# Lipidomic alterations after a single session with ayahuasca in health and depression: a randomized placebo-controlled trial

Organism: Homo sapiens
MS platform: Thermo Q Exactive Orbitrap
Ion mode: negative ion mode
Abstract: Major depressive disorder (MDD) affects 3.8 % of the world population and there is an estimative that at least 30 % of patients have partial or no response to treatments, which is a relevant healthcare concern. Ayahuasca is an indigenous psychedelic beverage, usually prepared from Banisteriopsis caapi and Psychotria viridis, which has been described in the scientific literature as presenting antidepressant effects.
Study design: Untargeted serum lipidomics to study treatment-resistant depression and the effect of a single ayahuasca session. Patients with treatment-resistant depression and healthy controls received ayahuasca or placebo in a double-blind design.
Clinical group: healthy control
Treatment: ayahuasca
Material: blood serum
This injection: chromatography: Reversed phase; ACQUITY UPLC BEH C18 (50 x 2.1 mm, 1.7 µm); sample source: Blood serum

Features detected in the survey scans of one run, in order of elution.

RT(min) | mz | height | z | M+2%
10.71 | 416.9761 | 3.7e5 | - | -
10.71 | 306.0267 | 3.2e5 | - | -
10.71 | 252.9789 | 2.9e5 | - | -
10.71 | 332.8842 | 2.8e5 | - | -
10.71 | 512.8558 | 2.8e5 | - | -
10.71 | 216.9178 | 2.4e5 | - | -
10.71 | 616.2710 | 2.1e5 | - | -
10.73 | 141.0111 | 4.8e5 | - | -
10.73 | 873.3031 | 4.7e5 | 1 | 76
10.73 | 900.5951 | 4.4e5 | - | -
10.73 | 551.3630 | 4.1e5 | - | -
10.73 | 378.9853 | 2.4e5 | - | -
10.74 | 334.9929 | 3.4e5 | - | -
10.74 | 870.6141 | 2.8e5 | - | -
10.75 | 705.6764 | 4.8e5 | 1 | -
10.75 | 457.9991 | 3.5e5 | - | -
10.75 | 531.2842 | 3.5e5 | - | -
10.75 | 183.0331 | 3.0e5 | - | -
10.75 | 491.2460 | 3.0e5 | - | -
10.75 | 415.8871 | 2.6e5 | - | -
10.75 | 651.2468 | 2.5e5 | - | -
10.75 | 285.2074 | 2.3e5 | - | -
10.75 | 801.2637 | 2.0e5 | - | -
10.76 | 417.3227 | 3.2e5 | - | -
10.76 | 597.3491 | 2.5e5 | - | -
10.76 | 703.6607 | 2.5e5 | - | -
10.76 | 228.2050 | 2.4e5 | - | -
10.77 | 749.7026 | 2.8e5 | - | -
10.77 | 338.2400 | 2.4e5 | - | -
10.79 | 449.0983 | 2.9e5 | - | -
10.79 | 264.1607 | 2.4e5 | - | -
10.79 | 239.1285 | 2.2e5 | - | -
10.79 | 951.6117 | 2.2e5 | - | -
10.79 | 813.3364 | 2.1e5 | - | -
10.79 | 226.1451 | 1.7e5 | - | -
10.80 | 839.3260 | 3.2e5 | - | -
10.80 | 239.0958 | 3.1e5 | - | -
10.80 | 371.2078 | 2.5e5 | - | -
10.80 | 204.0000 | 2.5e5 | - | -
10.80 | 140.9723 | 2.5e5 | - | -
10.81 | 237.9928 | 4.7e5 | - | -
10.81 | 141.0232 | 4.6e5 | - | -
10.81 | 719.3146 | 4.0e5 | - | -
10.81 | 284.0304 | 3.8e5 | - | -
10.81 | 243.1602 | 2.4e5 | - | -
10.82 | 410.4088 | 2.7e5 | - | -
10.82 | 397.9309 | 2.5e5 | - | -
10.83 | 356.9751 | 4.5e5 | - | -
10.83 | 574.9659 | 4.4e5 | - | -
10.83 | 561.3265 | 2.9e5 | - | -
10.83 | 360.0172 | 2.7e5 | - | -
10.83 | 318.0370 | 2.4e5 | - | -
10.85 | 720.3161 | 2.8e5 | - | -
10.86 | 478.9858 | 2.4e5 | - | -
10.87 | 745.7079 | 3.9e5 | - | -
10.87 | 378.9853 | 2.7e5 | - | -
10.88 | 653.5367 | 4.8e5 | - | -
10.88 | 610.3886 | 4.6e5 | - | -
10.88 | 464.0159 | 3.3e5 | - | -
10.88 | 217.0875 | 2.7e5 | - | -
10.88 | 228.0456 | 2.3e5 | - | -
10.88 | 173.0818 | 2.2e5 | - | -
10.88 | 660.5533 | 2.2e5 | - | -
10.88 | 647.6347 | 1.8e5 | - | -
10.89 | 747.7235 | 4.2e5 | - | -
10.89 | 605.4626 | 3.3e5 | - | -
10.89 | 227.1655 | 2.7e5 | - | -
10.89 | 469.3111 | 2.5e5 | - | -
10.89 | 211.1341 | 2.5e5 | - | -
10.89 | 198.9756 | 2.3e5 | - | -
10.89 | 173.1183 | 2.3e5 | - | -
10.89 | 183.1027 | 2.1e5 | - | -
10.89 | 438.9796 | 2.1e5 | - | -
10.91 | 351.2210 | 4.9e5 | - | -
10.91 | 440.9497 | 3.1e5 | - | -
10.91 | 803.7501 | 1.9e5 | - | -
10.92 | 317.0186 | 2.7e5 | - | -
10.92 | 511.3306 | 2.4e5 | - | -
10.92 | 202.9970 | 2.4e5 | - | -
10.92 | 116.9286 | 2.2e5 | - | -
10.92 | 405.2131 | 2.0e5 | - | -
10.93 | 297.0082 | 3.5e5 | - | -
10.93 | 529.4628 | 3.5e5 | - | -
10.93 | 419.2405 | 2.1e5 | - | -
10.94 | 549.3649 | 3.1e5 | - | -
10.94 | 275.0265 | 2.3e5 | - | -
10.94 | 457.2455 | 2.1e5 | - | -
10.94 | 203.9826 | 1.9e5 | - | -
10.95 | 759.4036 | 3.1e5 | - | -
10.95 | 689.6814 | 2.4e5 | - | -
10.95 | 183.0330 | 2.2e5 | - | -
10.95 | 418.9546 | 1.7e5 | - | -
10.97 | 141.0226 | 4.2e5 | - | -
10.97 | 661.5258 | 2.7e5 | - | -
10.97 | 585.3314 | 2.7e5 | - | -
10.97 | 305.1608 | 2.6e5 | - | -
10.97 | 334.9387 | 1.8e5 | - | -
10.98 | 437.4365 | 3.8e5 | - | -
10.98 | 125.0431 | 3.2e5 | - | -
10.99 | 276.9588 | 2.9e5 | - | -
10.99 | 375.2388 | 2.1e5 | - | -
11.00 | 925.8105 | 3.9e5 | - | -
11.00 | 857.6129 | 2.9e5 | - | -
11.00 | 312.9730 | 2.5e5 | - | -
11.01 | 950.8584 | 4.6e5 | - | -
11.01 | 285.1346 | 2.4e5 | - | -
11.01 | 345.1920 | 2.0e5 | - | -
11.02 | 101.0608 | 3.5e5 | - | -
11.02 | 334.9932 | 3.2e5 | - | -
11.02 | 216.0044 | 2.8e5 | - | -
11.02 | 341.2333 | 2.2e5 | - | -
11.02 | 269.1763 | 1.9e5 | - | -
11.04 | 418.9678 | 4.0e5 | - | -
11.04 | 536.5496 | 3.5e5 | - | -
11.04 | 877.5305 | 3.0e5 | - | -
11.04 | 301.0778 | 2.6e5 | - | -
11.05 | 485.3089 | 2.6e5 | - | -
11.05 | 203.0297 | 2.0e5 | - | -
11.06 | 746.5136 | 3.8e5 | - | -
11.06 | 889.5126 | 2.9e5 | - | -
11.06 | 429.2495 | 2.6e5 | - | -
11.07 | 850.3737 | 3.8e5 | - | -
11.07 | 202.0294 | 3.5e5 | - | -
11.07 | 415.1974 | 2.8e5 | - | -
11.07 | 287.1140 | 2.8e5 | - | -
11.07 | 417.2496 | 2.7e5 | - | -
11.07 | 489.2710 | 2.4e5 | - | -
11.08 | 823.3542 | 3.4e5 | 1 | -
11.08 | 789.7703 | 3.3e5 | - | -
11.08 | 931.5145 | 2.7e5 | - | -
11.08 | 919.5685 | 2.7e5 | - | -
11.08 | 204.0000 | 1.7e5 | - | -
11.08 | 325.2385 | 1.7e5 | - | -
11.10 | 909.5643 | 4.1e5 | - | -
11.10 | 199.1340 | 2.2e5 | - | -
11.10 | 432.9502 | 1.9e5 | - | -
11.11 | 338.2396 | 2.9e5 | - | -
11.11 | 403.2704 | 2.4e5 | - | -
11.11 | 327.1449 | 2.2e5 | - | -
11.11 | 591.5722 | 1.9e5 | - | -
11.12 | 839.5752 | 4.4e5 | - | -
11.12 | 300.0812 | 3.2e5 | - | -
11.12 | 473.2391 | 2.0e5 | - | -
11.13 | 358.9620 | 3.3e5 | - | -
11.13 | 173.0042 | 2.9e5 | - | -
11.13 | 1063.5752 | 2.4e5 | - | -
11.13 | 457.2814 | 2.3e5 | - | -
11.14 | 327.1904 | 2.8e5 | - | -
11.16 | 875.5718 | 4.4e5 | 1 | -
11.16 | 840.5769 | 3.4e5 | - | -
11.16 | 1006.5813 | 2.6e5 | - | -
11.16 | 702.5968 | 2.6e5 | - | -
11.16 | 391.1977 | 2.3e5 | - | -
11.16 | 396.9828 | 2.3e5 | - | -
11.16 | 257.0520 | 2.2e5 | - | -
11.17 | 979.5601 | 4.9e5 | - | -
11.17 | 981.5612 | 4.2e5 | 1 | -
11.17 | 877.5320 | 4.1e5 | - | -
11.17 | 962.5539 | 3.8e5 | - | -
11.17 | 323.2208 | 3.7e5 | - | -
11.17 | 643.5558 | 3.2e5 | - | -
11.17 | 831.8168 | 2.9e5 | - | -
11.17 | 457.2453 | 2.7e5 | - | -
11.17 | 748.5847 | 2.6e5 | - | -
11.17 | 257.2123 | 2.2e5 | - | -
11.17 | 351.2522 | 2.2e5 | - | -
11.18 | 141.0111 | 3.9e5 | - | -
11.18 | 509.3549 | 3.3e5 | - | -
11.18 | 313.1745 | 2.5e5 | - | -
11.18 | 544.2868 | 2.5e5 | - | -
11.18 | 198.9757 | 2.5e5 | - | -
11.18 | 419.2400 | 2.5e5 | - | -
11.18 | 168.0197 | 1.8e5 | - | -
11.19 | 881.6216 | 4.5e5 | - | -
11.19 | 760.7638 | 4.3e5 | - | -
11.19 | 926.5791 | 3.4e5 | - | -
11.19 | 951.5619 | 3.0e5 | - | -
11.19 | 1005.5545 | 2.9e5 | - | -
11.20 | 1003.6070 | 3.9e5 | - | -
11.20 | 1042.5297 | 3.6e5 | 1 | -
11.20 | 925.5775 | 3.6e5 | - | -
11.20 | 898.6110 | 2.7e5 | - | -
11.20 | 670.5747 | 2.7e5 | - | -
11.20 | 834.5458 | 2.5e5 | - | -
11.20 | 516.9353 | 2.4e5 | - | -
11.20 | 964.5510 | 2.2e5 | - | -
11.22 | 479.4836 | 3.6e5 | - | -
11.22 | 224.0234 | 2.4e5 | - | -
11.22 | 206.9944 | 2.3e5 | - | -
11.22 | 949.5697 | 2.2e5 | - | -
11.23 | 327.1452 | 3.4e5 | - | -
11.23 | 507.5147 | 3.2e5 | - | -
11.24 | 621.0019 | 3.0e5 | - | -
11.24 | 285.2710 | 2.8e5 | - | -
11.24 | 396.1461 | 1.9e5 | - | -
11.24 | 301.2022 | 1.8e5 | - | -
11.25 | 961.5527 | 4.8e5 | - | -
11.25 | 701.5942 | 4.8e5 | - | -
11.25 | 842.5923 | 3.9e5 | - | -
11.25 | 459.3273 | 3.2e5 | - | -
